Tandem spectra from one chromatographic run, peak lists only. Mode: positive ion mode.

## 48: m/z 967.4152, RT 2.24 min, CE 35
- 517.7194 -- 88
- 518.3431 -- 29
- 519.2119 -- 48
- 560.3243 -- 33
- 562.9567 -- 100
- 611.6140 -- 27
- 614.2930 -- 59
- 673.2276 -- 58
- 747.0988 -- 45
- 748.6428 -- 47
- 837.2333 -- 26
- 841.1385 -- 35
- 959.6936 -- 39
- 967.4266 -- 77

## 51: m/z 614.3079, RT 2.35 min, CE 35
- 220.1560 -- 21
- 479.8488 -- 20
- 480.4969 -- 24
- 516.2332 -- 24
- 517.3492 -- 21
- 518.0963 -- 20
- 518.4658 -- 19
- 519.2141 -- 41
- 560.7615 -- 26
- 561.2028 -- 56
- 562.9597 -- 21
- 602.0063 -- 18
- 612.6467 -- 36
- 614.3102 -- 100

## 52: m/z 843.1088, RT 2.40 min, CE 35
- 450.5101 -- 29
- 501.0231 -- 22
- 517.3542 -- 30
- 517.7213 -- 100
- 518.4630 -- 32
- 518.8412 -- 48
- 520.4749 -- 19
- 520.7130 -- 36
- 539.0186 -- 25
- 610.5738 -- 36
- 612.6506 -- 63
- 614.7402 -- 75
- 747.0996 -- 44
- 748.6473 -- 53

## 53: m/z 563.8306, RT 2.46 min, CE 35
- 213.9025 -- 26
- 425.2980 -- 40
- 480.5000 -- 42
- 481.7868 -- 26
- 514.3665 -- 17
- 517.7212 -- 100
- 518.8383 -- 29
- 520.2036 -- 25
- 520.7128 -- 32
- 560.3285 -- 54
- 561.1948 -- 74
- 561.3495 -- 17
- 561.7808 -- 17
- 563.8338 -- 29

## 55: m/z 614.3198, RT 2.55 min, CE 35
- 220.1585 -- 26
- 516.2357 -- 36
- 516.9796 -- 53
- 517.7218 -- 100
- 517.9675 -- 31
- 518.4702 -- 37
- 520.3442 -- 43
- 520.4595 -- 29
- 560.3241 -- 78
- 561.2011 -- 87
- 562.0760 -- 23
- 580.7528 -- 24
- 611.6011 -- 29
- 612.6469 -- 54

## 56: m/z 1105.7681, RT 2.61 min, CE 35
- 327.7203 -- 31
- 517.3533 -- 30
- 517.7203 -- 75
- 560.3281 -- 51
- 560.7581 -- 30
- 563.8344 -- 33
- 614.3107 -- 100
- 673.2259 -- 69
- 748.6515 -- 39
- 750.2062 -- 69
- 839.1807 -- 27
- 846.0876 -- 44
- 962.2639 -- 84
- 967.4266 -- 75

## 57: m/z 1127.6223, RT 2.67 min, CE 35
- 517.7210 -- 100
- 519.5870 -- 51
- 519.7134 -- 44
- 561.1987 -- 90
- 563.8379 -- 52
- 614.7442 -- 97
- 673.2264 -- 64
- 747.1013 -- 79
- 750.2101 -- 92
- 959.6865 -- 86
- 967.4265 -- 89
- 1105.7325 -- 71
- 1122.3740 -- 68
- 1124.1239 -- 90

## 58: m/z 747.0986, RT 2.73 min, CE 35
- 280.0982 -- 29
- 481.7794 -- 33
- 483.0750 -- 46
- 517.9665 -- 29
- 518.5905 -- 34
- 518.8474 -- 38
- 520.3478 -- 41
- 563.8373 -- 73
- 586.4522 -- 33
- 612.6486 -- 37
- 614.7410 -- 100
- 615.7975 -- 48
- 674.4857 -- 35
- 677.0225 -- 66

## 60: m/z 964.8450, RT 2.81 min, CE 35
- 482.1031 -- 29
- 516.9763 -- 26
- 517.3505 -- 32
- 517.7189 -- 77
- 519.2132 -- 31
- 560.3262 -- 55
- 560.7548 -- 42
- 561.1960 -- 37
- 562.9531 -- 100
- 614.3381 -- 24
- 673.2212 -- 43
- 747.0948 -- 61
- 839.1783 -- 26
- 959.6859 -- 66

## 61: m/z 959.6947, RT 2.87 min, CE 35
- 480.4933 -- 60
- 483.0721 -- 84
- 517.7207 -- 76
- 519.2148 -- 59
- 520.7200 -- 74
- 520.9629 -- 66
- 562.0726 -- 92
- 610.5692 -- 63
- 612.6451 -- 70
- 613.6913 -- 81
- 671.9672 -- 63
- 677.0260 -- 60
- 841.1371 -- 100
- 847.0811 -- 80

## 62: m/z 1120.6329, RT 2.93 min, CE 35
- 481.7809 -- 26
- 482.1051 -- 20
- 483.0737 -- 30
- 517.3461 -- 23
- 517.7200 -- 72
- 517.9703 -- 19
- 518.8384 -- 19
- 552.9069 -- 29
- 563.8322 -- 44
- 612.6498 -- 42
- 614.3244 -- 100
- 839.1733 -- 31
- 841.1478 -- 23
- 846.0886 -- 22

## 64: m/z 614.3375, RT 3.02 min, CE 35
- 159.7983 -- 24
- 303.8472 -- 27
- 480.4962 -- 43
- 481.1311 -- 23
- 481.7784 -- 34
- 482.0185 -- 20
- 482.1031 -- 42
- 490.4002 -- 28
- 516.8409 -- 22
- 517.7211 -- 100
- 560.3259 -- 52
- 561.2020 -- 36
- 562.9490 -- 39
- 563.8367 -- 42

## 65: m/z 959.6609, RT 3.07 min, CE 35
- 450.5092 -- 30
- 481.7810 -- 28
- 502.6591 -- 28
- 516.9803 -- 30
- 517.7204 -- 83
- 518.8404 -- 42
- 561.1953 -- 37
- 562.9550 -- 36
- 614.3362 -- 100
- 673.2261 -- 38
- 674.4949 -- 41
- 747.1025 -- 45
- 748.6423 -- 28
- 846.0776 -- 42

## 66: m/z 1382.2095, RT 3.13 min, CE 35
- 480.4950 -- 42
- 481.7808 -- 60
- 482.1030 -- 42
- 560.3265 -- 58
- 612.6496 -- 91
- 614.7434 -- 100
- 615.7914 -- 58
- 747.0958 -- 67
- 748.6536 -- 52
- 839.1686 -- 48
- 841.1431 -- 61
- 1120.5785 -- 89
- 1122.3707 -- 58
- 1124.1453 -- 51

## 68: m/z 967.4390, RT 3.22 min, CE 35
- 517.7189 -- 48
- 520.7180 -- 30
- 560.3236 -- 43
- 561.1969 -- 45
- 562.9553 -- 70
- 563.8358 -- 42
- 614.3172 -- 100
- 614.7462 -- 60
- 615.7954 -- 29
- 673.2246 -- 43
- 674.4890 -- 32
- 677.0320 -- 33
- 747.0829 -- 44
- 748.6475 -- 31

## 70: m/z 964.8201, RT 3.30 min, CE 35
- 450.5105 -- 41
- 516.9792 -- 35
- 517.7217 -- 58
- 517.9663 -- 40
- 520.4636 -- 44
- 560.3224 -- 76
- 561.2016 -- 90
- 562.0745 -- 56
- 562.9548 -- 100
- 614.7406 -- 72
- 615.8002 -- 48
- 841.1295 -- 48
- 962.2510 -- 95
- 964.8322 -- 96

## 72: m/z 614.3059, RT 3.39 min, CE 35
- 292.9483 -- 26
- 448.2617 -- 27
- 480.4939 -- 53
- 516.9717 -- 32
- 517.4672 -- 31
- 517.7214 -- 100
- 518.0938 -- 27
- 518.4664 -- 38
- 519.2119 -- 62
- 560.3253 -- 41
- 561.1962 -- 64
- 562.0710 -- 36
- 562.9544 -- 94
- 612.6515 -- 46

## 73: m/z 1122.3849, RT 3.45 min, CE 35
- 480.4906 -- 28
- 483.7289 -- 26
- 517.7184 -- 57
- 519.2123 -- 38
- 520.7187 -- 28
- 560.3198 -- 48
- 562.0767 -- 30
- 612.6500 -- 52
- 614.3099 -- 100
- 673.2244 -- 42
- 747.0899 -- 40
- 748.6508 -- 28
- 959.6834 -- 35
- 964.8390 -- 57

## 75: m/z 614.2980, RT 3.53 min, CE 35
- 174.9589 -- 31
- 257.2520 -- 26
- 516.2286 -- 28
- 516.9737 -- 33
- 517.7188 -- 80
- 517.9619 -- 32
- 520.3402 -- 25
- 520.4679 -- 49
- 527.5169 -- 25
- 560.3232 -- 63
- 560.7620 -- 28
- 561.1983 -- 100
- 561.6343 -- 30
- 562.0760 -- 61

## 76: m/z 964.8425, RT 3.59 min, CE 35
- 482.1033 -- 32
- 483.0766 -- 36
- 516.9658 -- 29
- 520.7153 -- 41
- 560.7626 -- 49
- 562.0723 -- 29
- 562.9553 -- 100
- 612.6432 -- 47
- 614.7429 -- 63
- 673.2257 -- 62
- 747.0850 -- 45
- 748.6525 -- 51
- 841.1263 -- 40
- 962.2498 -- 73

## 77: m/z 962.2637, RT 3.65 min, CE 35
- 450.2231 -- 27
- 482.1027 -- 32
- 516.7278 -- 29
- 517.7170 -- 89
- 518.8381 -- 27
- 560.3242 -- 51
- 560.7603 -- 36
- 562.0722 -- 30
- 614.3124 -- 82
- 673.2249 -- 60
- 747.0989 -- 58
- 840.1290 -- 32
- 846.0782 -- 42
- 962.2510 -- 100

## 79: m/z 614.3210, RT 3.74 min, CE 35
- 502.6045 -- 35
- 516.9721 -- 40
- 517.2206 -- 29
- 517.7146 -- 40
- 518.8409 -- 26
- 519.2139 -- 56
- 520.3399 -- 29
- 520.4761 -- 32
- 520.7168 -- 43
- 557.3821 -- 19
- 560.3221 -- 64
- 560.7547 -- 43
- 562.9550 -- 100
- 612.6481 -- 69

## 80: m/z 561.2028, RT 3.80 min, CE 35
- 165.0967 -- 43
- 381.9776 -- 34
- 479.8490 -- 49
- 482.1020 -- 52
- 516.2386 -- 40
- 516.9747 -- 63
- 517.7167 -- 100
- 519.0711 -- 35
- 519.2143 -- 99
- 519.3295 -- 38
- 520.2184 -- 33
- 520.3434 -- 40
- 520.7150 -- 76
- 561.1975 -- 80

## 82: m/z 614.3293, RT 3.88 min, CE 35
- 278.1218 -- 26
- 480.1786 -- 31
- 502.3646 -- 21
- 515.8657 -- 54
- 516.7207 -- 31
- 516.8566 -- 24
- 516.9731 -- 40
- 519.9695 -- 45
- 520.2197 -- 24
- 520.3370 -- 21
- 520.4664 -- 36
- 560.3268 -- 100
- 563.8339 -- 76
- 611.9409 -- 23

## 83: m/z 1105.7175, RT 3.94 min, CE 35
- 327.7274 -- 32
- 450.5097 -- 36
- 516.9784 -- 35
- 519.2153 -- 53
- 520.4630 -- 45
- 520.7178 -- 46
- 560.3239 -- 75
- 561.1999 -- 36
- 562.9554 -- 95
- 614.7410 -- 100
- 677.0209 -- 60
- 748.6464 -- 46
- 964.8370 -- 64
- 967.4344 -- 40

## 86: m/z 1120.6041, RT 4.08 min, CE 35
- 450.5092 -- 40
- 518.4634 -- 38
- 518.8374 -- 31
- 519.2130 -- 52
- 520.3378 -- 35
- 520.4696 -- 44
- 520.7181 -- 53
- 560.3269 -- 63
- 560.7620 -- 38
- 562.9543 -- 80
- 612.6472 -- 51
- 846.0712 -- 55
- 962.2491 -- 100
- 967.4147 -- 38

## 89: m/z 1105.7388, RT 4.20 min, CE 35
- 479.8547 -- 21
- 483.7229 -- 20
- 517.7185 -- 24
- 519.7179 -- 24
- 560.3263 -- 48
- 561.1971 -- 31
- 562.9530 -- 55
- 563.8311 -- 37
- 612.6475 -- 36
- 613.6802 -- 23
- 614.3239 -- 100
- 677.0236 -- 27
- 747.0978 -- 40
- 962.2482 -- 70

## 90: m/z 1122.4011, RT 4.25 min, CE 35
- 450.5088 -- 18
- 483.0710 -- 25
- 516.4856 -- 20
- 518.8437 -- 22
- 519.2169 -- 36
- 519.3420 -- 17
- 560.3243 -- 37
- 560.7591 -- 34
- 561.1989 -- 70
- 612.6470 -- 31
- 614.3301 -- 100
- 959.6810 -- 35
- 967.4206 -- 48
- 1000.4271 -- 19

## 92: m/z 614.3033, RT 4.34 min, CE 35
- 167.9022 -- 21
- 447.1825 -- 24
- 482.1036 -- 40
- 518.7101 -- 29
- 519.2154 -- 65
- 520.3423 -- 33
- 520.4724 -- 34
- 520.7156 -- 41
- 560.3200 -- 43
- 561.2012 -- 100
- 562.9575 -- 80
- 563.5384 -- 22
- 563.8395 -- 66
- 592.8395 -- 21

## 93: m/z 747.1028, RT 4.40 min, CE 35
- 386.4392 -- 18
- 518.4687 -- 27
- 518.8444 -- 33
- 519.7170 -- 24
- 520.3360 -- 19
- 520.7155 -- 27
- 561.2051 -- 28
- 563.8387 -- 40
- 581.1323 -- 18
- 610.5714 -- 20
- 612.6476 -- 41
- 614.3478 -- 100
- 677.0233 -- 22
- 691.6468 -- 18

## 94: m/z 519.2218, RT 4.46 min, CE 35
- 410.1909 -- 46
- 438.3627 -- 41
- 438.5167 -- 43
- 448.1824 -- 49
- 450.0747 -- 46
- 450.1391 -- 47
- 450.2215 -- 51
- 450.2815 -- 43
- 450.5074 -- 99
- 481.8989 -- 44
- 481.9942 -- 55
- 482.4256 -- 83
- 483.0744 -- 100
- 502.4725 -- 50

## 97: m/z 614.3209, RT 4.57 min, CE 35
- 285.6904 -- 22
- 416.8742 -- 24
- 479.8566 -- 36
- 481.7783 -- 27
- 481.9877 -- 23
- 516.9783 -- 38
- 517.2305 -- 27
- 520.3376 -- 29
- 560.3270 -- 51
- 561.1976 -- 70
- 562.9540 -- 100
- 563.8365 -- 47
- 565.6154 -- 29
- 614.3287 -- 99

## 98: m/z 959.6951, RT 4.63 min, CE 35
- 306.9671 -- 28
- 517.7206 -- 99
- 518.0944 -- 28
- 520.3437 -- 30
- 520.4604 -- 36
- 560.3269 -- 64
- 562.9531 -- 100
- 610.5688 -- 42
- 614.7469 -- 52
- 673.2167 -- 48
- 747.0958 -- 37
- 846.0791 -- 47
- 847.0626 -- 51
- 959.6890 -- 87

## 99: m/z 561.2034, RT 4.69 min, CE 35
- 394.9147 -- 31
- 479.8523 -- 33
- 480.4928 -- 67
- 482.1030 -- 45
- 483.0704 -- 30
- 517.4723 -- 29
- 518.4745 -- 37
- 518.8410 -- 42
- 519.2142 -- 60
- 519.7133 -- 29
- 520.4699 -- 49
- 520.7163 -- 40
- 553.2096 -- 32
- 561.2005 -- 100

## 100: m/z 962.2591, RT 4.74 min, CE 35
- 479.8478 -- 25
- 480.4940 -- 24
- 483.0766 -- 27
- 517.3474 -- 27
- 517.7199 -- 43
- 518.4685 -- 27
- 519.7150 -- 27
- 562.9561 -- 68
- 614.3089 -- 100
- 677.0276 -- 31
- 750.2188 -- 31
- 841.1276 -- 35
- 959.6821 -- 63
- 962.2476 -- 29

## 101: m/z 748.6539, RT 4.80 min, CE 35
- 448.5426 -- 38
- 483.0826 -- 36
- 483.7291 -- 44
- 517.7175 -- 96
- 518.0894 -- 30
- 518.8425 -- 35
- 519.2134 -- 58
- 520.3428 -- 47
- 561.1982 -- 100
- 562.9504 -- 71
- 563.8394 -- 58
- 614.2836 -- 32
- 615.7964 -- 49
- 747.0886 -- 75

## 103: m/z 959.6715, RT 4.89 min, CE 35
- 480.1736 -- 29
- 480.4991 -- 40
- 482.1058 -- 40
- 516.2314 -- 32
- 517.7169 -- 85
- 518.8375 -- 34
- 561.2000 -- 62
- 562.0765 -- 32
- 563.8378 -- 55
- 610.5712 -- 37
- 614.3093 -- 100
- 674.4890 -- 31
- 750.2112 -- 80
- 959.6835 -- 40

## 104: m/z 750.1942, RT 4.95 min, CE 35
- 450.5077 -- 34
- 482.1034 -- 51
- 483.0744 -- 52
- 517.7196 -- 100
- 519.2111 -- 39
- 520.4695 -- 49
- 520.7177 -- 49
- 520.9708 -- 37
- 561.1991 -- 81
- 562.9561 -- 74
- 614.2728 -- 53
- 614.3391 -- 61
- 614.7466 -- 62
- 677.0344 -- 44

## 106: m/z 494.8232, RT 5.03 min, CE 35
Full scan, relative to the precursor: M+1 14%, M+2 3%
- 155.1181 -- 37
- 163.8342 -- 30
- 163.8544 -- 39
- 163.8699 -- 37
- 173.2243 -- 38
- 295.8303 -- 30
- 295.9354 -- 34
- 338.3006 -- 31
- 338.3596 -- 46
- 420.0766 -- 33
- 439.7530 -- 34
- 439.8065 -- 90
- 483.0753 -- 100
- 488.0410 -- 37

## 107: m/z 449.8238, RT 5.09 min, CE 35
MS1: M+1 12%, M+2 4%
- 132.8373 -- 78
- 187.9728 -- 60
- 231.1601 -- 64
- 352.2128 -- 54
- 352.3649 -- 59
- 354.3740 -- 55
- 355.4342 -- 54
- 356.3224 -- 100
- 374.2601 -- 57
- 374.2799 -- 58
- 394.0074 -- 63
- 394.0876 -- 59
- 394.1505 -- 58
- 404.3584 -- 57

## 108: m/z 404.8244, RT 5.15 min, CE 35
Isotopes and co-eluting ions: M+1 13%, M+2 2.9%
- 130.9609 -- 60
- 132.1423 -- 61
- 132.1454 -- 75
- 132.1562 -- 68
- 149.1709 -- 62
- 164.8504 -- 66
- 175.1210 -- 73
- 204.1019 -- 100
- 220.0937 -- 95
- 220.1263 -- 74
- 235.2682 -- 86
- 283.8299 -- 63
- 283.8549 -- 59
- 283.9171 -- 62

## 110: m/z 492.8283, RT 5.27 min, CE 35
- 126.8379 -- 45
- 150.1214 -- 67
- 247.1564 -- 51
- 286.2883 -- 51
- 327.6973 -- 52
- 327.7392 -- 68
- 382.6894 -- 47
- 397.2365 -- 53
- 397.2770 -- 46
- 409.7525 -- 54
- 448.0154 -- 88
- 450.7843 -- 96
- 455.0944 -- 51
- 479.8496 -- 100

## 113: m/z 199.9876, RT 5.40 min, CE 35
- 158.9614 -- 100

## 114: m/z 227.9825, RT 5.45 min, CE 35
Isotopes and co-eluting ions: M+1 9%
- 186.9563 -- 100
- 187.0182 -- 6
- 187.0542 -- 4

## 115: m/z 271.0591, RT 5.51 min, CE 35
- 64.9225 -- 21
- 74.0893 -- 24
- 97.0833 -- 24
- 97.9677 -- 24
- 142.9387 -- 25
- 142.9719 -- 20
- 153.0184 -- 73
- 203.0340 -- 100
- 225.0810 -- 71
- 229.0504 -- 37
- 229.1024 -- 39
- 234.7758 -- 27
- 234.7894 -- 23
- 237.9252 -- 28

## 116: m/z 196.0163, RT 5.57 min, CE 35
- 79.0141 -- 4
- 138.0662 -- 60
- 139.0699 -- 6
- 151.9222 -- 6
- 154.9670 -- 100

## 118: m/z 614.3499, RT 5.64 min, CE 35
- 327.7141 -- 27
- 340.3347 -- 19
- 387.1464 -- 25
- 478.9322 -- 21
- 516.7333 -- 19
- 516.9748 -- 22
- 518.8468 -- 19
- 519.7093 -- 26
- 520.3432 -- 29
- 560.3306 -- 51
- 561.6292 -- 37
- 562.0750 -- 30
- 562.9542 -- 100
- 610.5719 -- 32

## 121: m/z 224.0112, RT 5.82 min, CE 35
- 70.0116 -- 5
- 95.0331 -- 5
- 152.8085 -- 6
- 182.9619 -- 100
- 200.9731 -- 4
- 207.0322 -- 8
- 207.1590 -- 7

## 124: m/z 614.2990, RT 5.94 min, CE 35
- 168.7942 -- 20
- 468.3311 -- 26
- 481.1378 -- 36
- 481.8820 -- 25
- 482.1033 -- 35
- 483.0742 -- 39
- 519.2152 -- 48
- 520.7153 -- 38
- 526.8156 -- 19
- 552.6055 -- 17
- 560.3282 -- 61
- 562.9566 -- 100
- 563.8384 -- 37
- 612.6512 -- 65

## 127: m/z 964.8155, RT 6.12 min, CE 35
- 481.1389 -- 34
- 517.7199 -- 100
- 520.4699 -- 45
- 520.7159 -- 50
- 560.3253 -- 37
- 561.1963 -- 99
- 612.6472 -- 75
- 673.2220 -- 47
- 674.4867 -- 39
- 750.2095 -- 67
- 845.0936 -- 33
- 846.0631 -- 44
- 957.1443 -- 34
- 959.7025 -- 38

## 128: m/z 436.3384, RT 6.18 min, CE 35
- 143.0344 -- 45
- 157.9580 -- 43
- 175.0031 -- 63
- 186.9391 -- 50
- 197.1790 -- 43
- 208.1243 -- 59
- 211.0065 -- 43
- 279.1597 -- 100
- 298.1086 -- 47
- 299.9015 -- 50
- 329.9802 -- 65
- 368.4340 -- 44
- 423.0444 -- 44
- 423.1727 -- 53

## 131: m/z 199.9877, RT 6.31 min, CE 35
- 158.9614 -- 100

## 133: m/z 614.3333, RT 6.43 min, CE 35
- 187.7960 -- 37
- 308.2599 -- 28
- 321.1438 -- 28
- 345.6607 -- 30
- 481.7785 -- 36
- 516.2376 -- 37
- 516.9725 -- 36
- 518.9652 -- 32
- 519.2108 -- 61
- 521.0878 -- 34
- 561.2014 -- 56
- 562.0749 -- 62
- 562.9570 -- 100
- 612.6503 -- 99

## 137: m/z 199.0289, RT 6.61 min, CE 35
- 69.0954 -- 36
- 71.9001 -- 42
- 89.0323 -- 37
- 93.9914 -- 49
- 107.0463 -- 36
- 113.8510 -- 44
- 116.0919 -- 55
- 116.9777 -- 35
- 117.9541 -- 35
- 122.8586 -- 38
- 156.1750 -- 100
- 163.1484 -- 79
- 166.0766 -- 37
- 197.1015 -- 50

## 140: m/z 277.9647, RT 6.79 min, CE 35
- 91.0511 -- 6
- 118.8616 -- 5
- 132.1231 -- 6
- 177.8843 -- 6
- 177.8918 -- 6
- 192.1553 -- 5
- 192.1715 -- 7
- 210.2058 -- 5
- 218.1230 -- 8
- 227.9408 -- 6
- 235.0802 -- 6
- 235.1695 -- 100
- 236.1732 -- 16
- 236.9392 -- 23

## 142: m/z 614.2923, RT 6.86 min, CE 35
- 220.1502 -- 44
- 480.7022 -- 32
- 480.8183 -- 27
- 480.9319 -- 35
- 481.1386 -- 61
- 481.7812 -- 69
- 517.3457 -- 54
- 518.4662 -- 33
- 518.8326 -- 37
- 519.2139 -- 79
- 520.4684 -- 60
- 561.1971 -- 32
- 562.9589 -- 100
- 563.8386 -- 79

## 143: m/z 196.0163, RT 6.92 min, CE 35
- 77.8877 -- 4
- 90.8874 -- 4
- 99.8951 -- 5
- 100.1168 -- 4
- 136.1334 -- 6
- 138.0663 -- 83
- 139.0694 -- 9
- 154.9670 -- 100
- 183.1111 -- 4

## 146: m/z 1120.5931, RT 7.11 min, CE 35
- 481.1374 -- 44
- 517.3485 -- 30
- 517.7258 -- 33
- 518.3455 -- 30
- 562.0764 -- 31
- 562.9521 -- 76
- 612.6445 -- 30
- 614.2948 -- 100
- 673.2224 -- 47
- 674.4790 -- 32
- 750.2053 -- 68
- 959.6953 -- 35
- 962.2428 -- 87
- 966.1180 -- 33

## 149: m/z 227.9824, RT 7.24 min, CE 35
- 186.9563 -- 100

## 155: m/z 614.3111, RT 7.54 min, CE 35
- 220.1495 -- 33
- 460.7277 -- 56
- 481.1422 -- 41
- 482.1005 -- 30
- 482.8245 -- 24
- 517.2216 -- 33
- 517.7223 -- 100
- 518.0956 -- 30
- 520.7158 -- 33
- 560.7624 -- 42
- 562.0723 -- 46
- 563.8406 -- 53
- 612.1077 -- 21
- 612.6487 -- 76

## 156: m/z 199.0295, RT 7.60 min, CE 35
- 77.9529 -- 61
- 83.0854 -- 72
- 85.0448 -- 64
- 93.8724 -- 64
- 97.0244 -- 58
- 99.8784 -- 57
- 99.8807 -- 62
- 102.8507 -- 66
- 103.8985 -- 56
- 107.0037 -- 60
- 128.9652 -- 92
- 163.1485 -- 97
- 163.8737 -- 100
- 191.9204 -- 97

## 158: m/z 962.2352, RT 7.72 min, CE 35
- 460.7280 -- 37
- 482.1028 -- 30
- 483.0756 -- 27
- 519.9711 -- 28
- 520.7158 -- 32
- 559.8885 -- 28
- 562.0685 -- 29
- 563.8394 -- 33
- 614.3032 -- 100
- 673.2236 -- 53
- 748.6398 -- 43
- 843.0986 -- 59
- 959.7031 -- 27
- 962.2493 -- 58

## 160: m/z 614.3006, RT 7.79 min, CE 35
- 157.0072 -- 26
- 451.2596 -- 28
- 469.7222 -- 19
- 480.4929 -- 49
- 480.8055 -- 22
- 482.1058 -- 41
- 517.7184 -- 100
- 518.0878 -- 28
- 519.5891 -- 33
- 560.3235 -- 47
- 561.3445 -- 18
- 562.0760 -- 34
- 563.8407 -- 67
- 566.3032 -- 22

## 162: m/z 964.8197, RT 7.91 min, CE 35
- 517.7198 -- 79
- 519.2127 -- 29
- 520.3402 -- 32
- 562.9543 -- 54
- 563.8348 -- 50
- 614.2893 -- 100
- 614.7458 -- 29
- 615.8072 -- 29
- 671.9693 -- 32
- 675.7542 -- 44
- 748.6442 -- 28
- 847.0758 -- 40
- 962.2469 -- 69
- 964.8323 -- 82

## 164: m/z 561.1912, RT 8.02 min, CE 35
- 220.1440 -- 63
- 481.1355 -- 100
- 481.7812 -- 57
- 482.8536 -- 64
- 483.0751 -- 41
- 515.8669 -- 60
- 516.2333 -- 47
- 518.4575 -- 48
- 518.5877 -- 41
- 518.8361 -- 61
- 519.5933 -- 53
- 519.9685 -- 57
- 520.9645 -- 46
- 526.4944 -- 40

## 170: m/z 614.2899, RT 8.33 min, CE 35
- 237.0987 -- 28
- 399.1250 -- 32
- 457.0313 -- 28
- 480.4906 -- 33
- 481.7827 -- 29
- 501.0228 -- 30
- 517.7217 -- 100
- 518.5936 -- 32
- 518.8453 -- 29
- 519.7182 -- 33
- 520.4709 -- 34
- 562.0695 -- 43
- 563.8342 -- 46
- 610.5692 -- 33

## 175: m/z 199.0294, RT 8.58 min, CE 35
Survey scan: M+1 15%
- 60.0097 -- 44
- 72.9163 -- 47
- 82.0600 -- 21
- 84.8936 -- 21
- 86.8652 -- 34
- 87.9965 -- 34
- 87.9994 -- 21
- 90.8915 -- 21
- 94.0134 -- 49
- 110.0008 -- 28
- 155.9938 -- 49
- 163.1481 -- 100
- 165.0919 -- 25
- 180.1738 -- 61

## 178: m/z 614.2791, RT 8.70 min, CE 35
- 327.7359 -- 23
- 450.5093 -- 38
- 460.7334 -- 49
- 483.0696 -- 36
- 483.8181 -- 23
- 517.7218 -- 100
- 518.2295 -- 26
- 519.5936 -- 27
- 520.3363 -- 31
- 560.3197 -- 29
- 560.7664 -- 24
- 562.0744 -- 31
- 562.9575 -- 80
- 563.8366 -- 44

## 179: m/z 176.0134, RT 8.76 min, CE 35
- 58.0322 -- 5
- 63.0104 -- 5
- 85.9468 -- 6
- 117.8520 -- 5
- 127.8952 -- 5
- 134.9774 -- 6
- 135.0054 -- 100
- 139.9932 -- 7
- 140.0086 -- 7
- 153.0160 -- 39
- 158.0031 -- 25
- 158.0191 -- 9
- 159.8526 -- 5
- 162.1173 -- 6

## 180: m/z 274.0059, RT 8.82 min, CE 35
- 99.0385 -- 87
- 99.0438 -- 57
- 145.1824 -- 72
- 189.1768 -- 62
- 189.2373 -- 58
- 221.1725 -- 72
- 268.2882 -- 100

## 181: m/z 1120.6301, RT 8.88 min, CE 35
- 460.7277 -- 43
- 481.7812 -- 35
- 516.9733 -- 34
- 517.7213 -- 100
- 519.7205 -- 28
- 520.4622 -- 30
- 561.1978 -- 58
- 562.9523 -- 56
- 614.7424 -- 79
- 674.4882 -- 32
- 959.6816 -- 73
- 967.4373 -- 82
- 1105.6989 -- 53
- 1120.6221 -- 58

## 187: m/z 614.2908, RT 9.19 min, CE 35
- 180.1906 -- 23
- 327.7152 -- 34
- 394.9021 -- 24
- 450.5059 -- 35
- 460.7151 -- 37
- 480.4844 -- 29
- 482.1034 -- 48
- 482.3221 -- 26
- 516.9778 -- 30
- 517.3492 -- 37
- 560.7613 -- 45
- 562.9581 -- 100
- 610.5754 -- 38
- 612.6519 -- 57

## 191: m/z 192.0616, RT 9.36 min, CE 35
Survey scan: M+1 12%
- 57.9509 -- 16
- 62.9175 -- 20
- 77.0941 -- 30
- 86.0790 -- 17
- 109.9917 -- 17
- 135.8427 -- 19
- 140.1074 -- 16
- 150.9561 -- 36
- 151.0246 -- 22
- 151.0605 -- 37
- 156.1070 -- 100
- 164.0630 -- 71
- 179.8022 -- 19
- 185.8423 -- 17

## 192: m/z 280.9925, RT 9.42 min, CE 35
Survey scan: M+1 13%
- 75.1034 -- 17
- 77.0231 -- 12
- 77.0744 -- 13
- 83.9362 -- 15
- 133.1744 -- 12
- 156.8048 -- 16
- 160.1904 -- 12
- 160.2103 -- 13
- 171.0426 -- 13
- 178.0285 -- 14
- 178.0596 -- 13
- 178.0732 -- 19
- 197.8217 -- 13
- 239.9666 -- 100

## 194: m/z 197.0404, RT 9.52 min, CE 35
- 56.0306 -- 25
- 69.0633 -- 19
- 116.9333 -- 22
- 117.9571 -- 22
- 120.1427 -- 30
- 126.0778 -- 19
- 126.0839 -- 28
- 147.1392 -- 19
- 155.9684 -- 100
- 170.0506 -- 33
- 189.0559 -- 33
- 189.0719 -- 20
- 189.8357 -- 19
- 189.8491 -- 27

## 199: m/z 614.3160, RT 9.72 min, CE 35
- 460.7526 -- 22
- 483.0750 -- 22
- 517.7215 -- 18
- 517.9719 -- 17
- 518.0845 -- 17
- 518.4562 -- 19
- 519.2169 -- 37
- 521.1055 -- 16
- 562.0750 -- 19
- 562.9570 -- 37
- 567.8855 -- 100
- 585.8956 -- 42
- 610.5671 -- 24
- 612.6550 -- 31

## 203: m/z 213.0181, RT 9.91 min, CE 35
- 56.9751 -- 4
- 59.0560 -- 4
- 86.0586 -- 4
- 89.9478 -- 5
- 149.0084 -- 14
- 167.0013 -- 5
- 167.0188 -- 14
- 167.0548 -- 7
- 183.0137 -- 17
- 183.0868 -- 37
- 194.9024 -- 5
- 194.9478 -- 100
- 195.0142 -- 13
- 195.0860 -- 8

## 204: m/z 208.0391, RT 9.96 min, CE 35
- 54.9055 -- 62
- 66.0781 -- 61
- 66.0811 -- 60
- 87.9338 -- 88
- 89.9204 -- 42
- 105.1431 -- 44
- 114.9395 -- 100
- 151.8811 -- 48
- 151.8871 -- 50
- 154.1509 -- 86
- 158.8499 -- 67
- 161.1268 -- 43
- 161.1313 -- 50
- 203.7715 -- 59

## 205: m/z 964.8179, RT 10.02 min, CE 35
- 460.7197 -- 49
- 480.4904 -- 46
- 483.0778 -- 37
- 516.9738 -- 36
- 517.3491 -- 42
- 517.7206 -- 95
- 517.9669 -- 38
- 520.4672 -- 39
- 520.7189 -- 47
- 560.3266 -- 57
- 561.1987 -- 100
- 612.6452 -- 49
- 614.7392 -- 47
- 962.2605 -- 91

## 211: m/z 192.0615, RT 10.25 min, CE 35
- 62.0312 -- 9
- 62.0330 -- 9
- 74.0748 -- 9
- 95.9632 -- 10
- 131.1275 -- 11
- 137.9794 -- 11
- 138.9990 -- 10
- 143.0837 -- 11
- 143.0879 -- 10
- 143.1164 -- 9
- 149.9529 -- 99
- 150.9562 -- 100
- 166.1424 -- 9
- 187.7711 -- 9

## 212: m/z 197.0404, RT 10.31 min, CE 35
- 59.9939 -- 25
- 76.0079 -- 30
- 79.1153 -- 48
- 103.9906 -- 25
- 114.0174 -- 42
- 123.1663 -- 27
- 126.1544 -- 26
- 128.0799 -- 28
- 133.1262 -- 27
- 134.1322 -- 28
- 155.9491 -- 100
- 155.9686 -- 82
- 163.0396 -- 30
- 180.9709 -- 31

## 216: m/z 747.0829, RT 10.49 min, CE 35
- 394.9112 -- 62
- 460.7294 -- 50
- 480.4946 -- 35
- 517.7202 -- 100
- 519.5862 -- 37
- 520.7156 -- 39
- 559.0266 -- 31
- 560.3258 -- 51
- 560.7571 -- 39
- 613.7006 -- 33
- 615.7906 -- 47
- 674.4887 -- 38
- 677.0390 -- 43
- 747.0913 -- 68

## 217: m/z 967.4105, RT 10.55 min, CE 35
- 394.9024 -- 77
- 460.7244 -- 60
- 480.4924 -- 71
- 483.0749 -- 60
- 516.9774 -- 48
- 520.4598 -- 48
- 560.3247 -- 94
- 563.8411 -- 60
- 615.7953 -- 60
- 673.2224 -- 48
- 747.0889 -- 92
- 841.1271 -- 65
- 959.6848 -- 89
- 964.8342 -- 100

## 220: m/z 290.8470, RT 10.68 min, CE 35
- 206.8857 -- 100

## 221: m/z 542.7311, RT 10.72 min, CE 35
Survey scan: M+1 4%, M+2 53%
- 290.8467 -- 11
- 374.8075 -- 9
- 458.7692 -- 100

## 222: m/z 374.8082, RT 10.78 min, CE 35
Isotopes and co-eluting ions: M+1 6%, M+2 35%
- 290.8467 -- 100

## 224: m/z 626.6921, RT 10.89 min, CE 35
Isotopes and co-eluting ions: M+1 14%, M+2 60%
- 483.0748 -- 22
- 490.6991 -- 21
- 517.7208 -- 68
- 518.8430 -- 19
- 519.2160 -- 30
- 520.3395 -- 20
- 540.6703 -- 36
- 542.6686 -- 100
- 561.1990 -- 49
- 562.9588 -- 40
- 563.8376 -- 27
- 583.6297 -- 21
- 584.6304 -- 42
- 612.6488 -- 26

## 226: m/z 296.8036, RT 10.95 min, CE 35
- 212.8421 -- 100

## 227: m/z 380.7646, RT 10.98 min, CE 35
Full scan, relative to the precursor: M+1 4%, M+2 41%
- 296.8033 -- 100

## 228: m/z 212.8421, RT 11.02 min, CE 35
- 57.9885 -- 1
- 72.9272 -- 1
- 74.0401 -- 1
- 75.0144 -- 1
- 75.0911 -- 1
- 81.9224 -- 1
- 96.0714 -- 1
- 109.8804 -- 1
- 154.8693 -- 1
- 154.8751 -- 1
- 155.9238 -- 1
- 163.1032 -- 1
- 178.8518 -- 1
- 212.8421 -- 100

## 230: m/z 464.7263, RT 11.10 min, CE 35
- 380.7653 -- 100

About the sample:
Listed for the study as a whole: Petroselinum crispum, blank sample
MS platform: LTQ-FT (Thermo Fisher Scientific)
Run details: organism: Petroselinum crispum; cultivar: Paramount; treatment: cultivation shelf grown; tissue: shoot
Data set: LC-MS analysis of parsley
Repository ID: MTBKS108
